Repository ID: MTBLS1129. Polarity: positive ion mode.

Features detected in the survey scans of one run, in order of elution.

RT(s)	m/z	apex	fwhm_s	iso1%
149	401.615	4.8e3	2	-
149	463.505	4.2e3	2	-
149	491.756	4.0e3	2	-
149	583.826	3.9e3	2	-
149	579.638	3.7e3	3	107
149	413.408	3.7e3	2	-
149	387.963	3.5e3	2	-
149	702.357	2.3e4	2	69
149	461.467	2.2e4	2	48
149	486.546	2.0e4	2	77
149	700.397	1.9e4	2	28
149	353.655	1.7e4	2	35
149	468.573	1.5e4	2	80
149	722.377	1.4e4	2	34
149	729.315	1.2e4	2	71
149	721.330	9.9e3	2	82
149	706.297	9.6e3	2	69
149	546.789	9.5e3	3	65
149	617.328	9.4e3	2	24
149	637.837	8.9e3	2	55
149	479.215	8.8e3	2	-
149	744.360	8.2e3	2	45
149	462.584	8.1e3	3	-
149	443.688	8.0e3	2	44
149	454.727	7.9e3	2	-
149	483.853	7.8e3	3	73
149	431.567	7.6e3	2	71
149	485.217	7.6e3	3	74
149	451.260	6.9e3	2	-
149	465.875	6.9e3	2	-
149	687.670	6.6e3	2	66
149	350.705	6.0e3	3	72
149	401.814	5.3e3	2	-
149	698.313	5.3e3	2	39
149	449.244	5.3e3	2	82
149	688.828	5.0e3	2	-
149	191.102	4.8e3	2	-
149	436.191	4.7e3	3	-
149	691.639	4.6e3	1	-
149	309.172	4.6e3	3	-
149	365.416	4.6e3	2	-
149	466.543	4.5e3	3	-
149	516.947	4.3e3	2	75
149	351.680	4.3e3	2	73
149	356.428	4.2e3	2	-
149	740.302	3.9e3	2	76
149	351.932	3.9e3	2	-
149	732.317	3.7e3	2	-
149	713.847	3.6e3	2	-
149	383.677	3.5e3	2	-
149	353.903	1.3e4	3	-
149	369.679	7.5e3	2	-
149	304.160	6.3e3	2	-
149	301.119	6.1e3	5	-
149	725.271	4.4e3	3	54
149	472.200	4.4e3	2	-
149	544.790	4.3e3	2	-
149	630.811	4.2e3	3	-
149	363.395	3.7e3	2	-
149	511.759	3.6e3	2	92
149	715.834	1.8e4	2	71
149	367.908	7.5e3	2	-
149	424.896	7.1e3	2	74
149	494.623	6.7e3	2	91
149	515.594	5.8e3	2	-
149	384.774	5.3e3	2	62
149	502.857	3.9e3	2	71
149	484.884	3.6e3	2	-
150	368.159	6.2e3	2	-
150	350.875	3.9e3	2	-
150	522.791	3.9e3	2	-
150	734.808	3.6e3	2	-
150	760.879	1.9e4	2	81
150	128.019	1.4e4	45	-
150	779.852	9.7e3	2	85
150	771.869	7.7e3	3	83
150	370.540	6.2e3	2	-
150	213.983	5.6e3	3	-
150	507.592	5.2e3	2	-
150	505.266	5.9e3	4	59
150	514.913	5.5e3	2	-
150	532.893	5.1e3	2	88
150	126.998	4.5e3	3	-
151	118.065	4.9e3	5	-
151	257.975	4.4e3	2	-
151	534.619	4.0e3	2	74
151	198.942	1.7e4	1	-
151	280.100	9.1e3	2	-
151	120.080	7.9e3	1	-
151	101.949	4.2e3	3	-
151	364.186	1.4e4	3	-
151	585.372	1.2e4	2	-
151	451.754	6.2e3	3	-
151	269.126	4.2e3	2	-
152	146.059	4.5e3	3	-
152	681.832	4.0e3	2	82
152	293.189	4.0e3	2	-
152	402.415	2.4e4	2	-
152	442.240	2.3e4	2	70
152	488.280	2.3e4	2	22
